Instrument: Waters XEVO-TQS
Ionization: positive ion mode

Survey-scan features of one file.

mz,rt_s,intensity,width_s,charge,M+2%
430.318,374,1.2e6,38,-,-
457.073,374,1.1e6,35,-,-
396.460,374,1.1e6,28,-,-
422.382,374,1.1e6,22,-,-
144.600,374,1.1e6,13,-,-
421.614,377,2.3e6,104,-,-
139.671,377,1.6e6,19,-,-
360.873,377,1.1e6,87,-,-
359.337,377,1.1e6,66,-,-
436.975,377,9.7e5,25,-,-
396.396,377,8.1e5,28,-,-
507.637,380,1.9e6,108,-,-
492.659,380,1.8e6,95,-,-
492.467,380,1.4e6,63,-,-
564.217,380,1.2e6,57,-,-
396.140,380,1.1e6,44,-,-
500.788,380,9.5e5,90,-,-
505.652,380,9.0e5,32,-,-
489.715,380,8.5e5,19,-,-
407.789,380,7.6e5,19,-,-
466.097,383,2.5e6,47,-,-
501.108,383,1.7e6,9,-,-
427.566,383,9.6e5,47,-,-
489.651,383,9.1e5,51,-,-
438.959,383,9.1e5,32,-,-
493.876,383,9.0e5,32,-,-
563.705,386,1.5e6,44,-,-
564.089,386,1.3e6,54,-,-
422.318,386,1.3e6,162,-,-
466.929,386,8.8e5,22,-,-
501.172,389,2.4e6,22,-,-
507.445,389,1.7e6,22,-,-
507.381,389,1.0e6,77,-,-
500.468,389,7.7e5,73,-,-
514.869,389,6.9e5,25,-,-
422.702,389,5.8e5,28,-,-
563.833,393,1.4e6,28,-,-
396.076,393,1.0e6,51,-,-
337.191,393,9.6e5,22,-,-
407.725,393,7.6e5,25,-,-
564.281,396,1.3e6,35,-,-
527.606,396,1.1e6,54,-,-
118.357,396,8.8e5,77,-,-
337.063,396,8.2e5,41,-,-
563.641,396,7.9e5,54,-,-
348.008,396,7.6e5,32,-,-
493.043,399,1.7e6,55,-,-
493.107,399,1.6e6,57,-,-
347.752,399,1.3e6,25,-,-
508.085,399,1.2e6,95,-,-
347.816,399,1.0e6,41,-,-
489.907,399,1.0e6,32,-,-
598.844,399,9.1e5,71,-,-
422.958,399,8.9e5,32,-,-
432.047,399,8.3e5,28,-,-
506.229,399,7.9e5,44,-,-
422.254,402,2.1e6,19,-,-
429.614,402,1.6e6,73,-,-
507.573,402,1.5e6,54,-,-
493.299,402,1.1e6,64,-,-
407.661,402,1.0e6,58,-,-
465.393,402,8.9e5,87,-,-
564.409,402,7.8e5,25,-,-
507.189,402,7.6e5,25,-,-
500.852,405,2.0e6,35,-,-
507.893,405,1.6e6,35,-,-
466.417,405,1.4e6,47,-,-
430.382,405,1.1e6,63,-,-
506.164,405,8.0e5,28,-,-
347.560,405,7.4e5,19,-,-
407.789,405,6.8e5,16,-,-
514.293,405,6.3e5,32,-,-
407.917,408,1.7e6,82,-,-
336.871,408,1.4e6,28,-,-
505.716,408,1.2e6,38,-,-
431.663,408,7.7e5,38,-,-
564.153,411,1.1e6,58,-,-
395.564,411,1.0e6,32,-,-
359.785,411,6.7e5,16,-,-
336.679,411,6.1e5,36,-,-
385.643,415,1.4e6,19,-,-
507.829,415,1.3e6,55,-,-
563.769,415,1.2e6,68,-,-
493.363,415,1.1e6,58,-,-
564.025,415,8.7e5,19,-,-
505.844,415,8.7e5,36,-,-
528.822,415,7.1e5,33,-,-
502.004,415,6.9e5,28,-,-
536.951,415,5.9e5,28,-,-
572.026,418,8.4e5,52,-,-
599.036,418,6.5e5,28,-,-
563.961,421,9.7e5,63,-,-
430.254,421,9.0e5,49,-,-
337.127,421,8.9e5,35,-,-
466.993,424,9.3e5,22,-,-
493.940,424,8.9e5,33,-,-
506.101,424,8.7e5,35,-,-
336.999,424,7.5e5,22,-,-
522.550,424,7.3e5,30,-,-
514.677,424,6.5e5,35,-,-
